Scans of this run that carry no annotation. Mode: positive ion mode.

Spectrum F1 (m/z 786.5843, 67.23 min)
777.602 9
769.802 11
768.499 28
745.740 6
731.305 7
730.680 4
700.540 10
691.530 5
645.411 4
642.157 4
538.481 4
535.412 4
534.470 20
505.597 7
503.182 8
476.682 4
470.552 5
440.169 5
367.266 6
314.346 6
253.158 4
183.933 100

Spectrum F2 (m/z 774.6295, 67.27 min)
731.698 6
704.989 3
651.743 2
633.735 4
520.678 3
457.518 2
183.973 100

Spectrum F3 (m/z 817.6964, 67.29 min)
801.835 5
800.862 8
799.824 26
797.825 4
774.543 3
762.338 3
759.470 5
730.496 3
725.746 3
702.637 3
693.775 26
673.587 6
646.589 4
565.307 7
563.408 3
534.444 4
533.735 3
489.486 9
464.493 3
424.474 5
185.074 20
184.117 100

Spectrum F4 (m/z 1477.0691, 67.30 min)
902.652 3
900.609 7
899.518 7
882.610 3
881.658 4
878.669 7
877.591 20
876.608 84
875.532 100
874.561 13
873.588 22
858.689 4
857.453 6
855.521 9
849.599 3
604.641 4
603.627 5
602.565 24
601.587 48
600.581 4
599.658 7
575.449 3

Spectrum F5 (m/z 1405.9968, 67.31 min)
1388.106 100
1386.298 28
1375.803 56
1366.974 40
1362.275 45
1346.412 30
1327.844 45
1269.383 28
1206.061 34
1155.201 44
1134.142 40
1113.791 34
1023.752 30
994.087 25
879.107 41
860.433 38
825.875 23
803.621 27
801.288 26
789.619 27
742.559 31
533.393 23

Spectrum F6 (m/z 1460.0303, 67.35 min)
1444.127 57
1442.318 71
1441.508 75
1418.078 36
1289.074 39
1271.270 34
1216.640 61
1089.274 48
899.626 59
885.615 87
883.327 70
880.458 28
871.638 35
866.725 31
861.769 43
859.431 80
857.524 100
839.462 48
831.607 29
823.784 28
609.629 51
577.687 27

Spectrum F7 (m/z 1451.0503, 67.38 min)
1391.317 5
1323.183 5
878.502 20
877.546 18
876.544 77
875.598 79
874.805 33
873.545 33
856.564 26
855.561 18
851.565 10
850.461 100
849.518 72
848.511 16
847.579 13
603.718 6
602.658 41
601.614 33
578.646 8
576.577 23
575.505 44
574.759 9

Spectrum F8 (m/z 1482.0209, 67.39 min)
880.650 4
879.526 38
878.543 100
877.569 74
876.666 5
860.561 5
859.562 3
605.598 11
604.573 34
603.610 29

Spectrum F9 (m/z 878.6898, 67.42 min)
860.370 8
835.735 9
819.739 100
818.602 28
777.242 2
755.657 13
737.696 7
695.697 6
673.515 4
650.888 2
621.824 3
604.581 29
596.428 2
592.633 5
283.283 15
183.957 84

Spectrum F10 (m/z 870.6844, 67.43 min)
854.030 3
852.832 16
851.070 4
827.725 6
811.658 9
810.568 4
746.768 18
744.722 3
724.716 5
615.632 5
614.526 3
613.498 5
606.743 4
579.869 3
566.704 3
560.724 6
545.337 3
492.439 5
490.445 3
464.496 7
319.227 4
184.024 100

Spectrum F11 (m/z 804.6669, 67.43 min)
787.547 6
786.676 4
770.137 3
762.432 2
761.239 2
744.576 3
663.753 3
633.612 13
619.726 2
549.544 12
520.315 3
186.083 6
184.973 24
183.966 100

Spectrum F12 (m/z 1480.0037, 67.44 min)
879.527 5
878.513 19
877.508 100
876.548 21
875.580 15
859.548 4
604.543 7
603.543 37
602.568 6
601.587 6

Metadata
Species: Homo sapiens
Acquired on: LTQ Orbitrap Velos
Extract: MPLEx chloroform/methanol, organic phase (lipids)
Method: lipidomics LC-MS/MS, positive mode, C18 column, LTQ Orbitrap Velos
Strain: Calu-3
Material: cultured lung cells, lipid extract
Time: 12 h
Treatment: pandemic H1N1 influenza virus (Cal04)
Title: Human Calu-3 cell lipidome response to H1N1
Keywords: omics, lipidomics, H7N9
Accession: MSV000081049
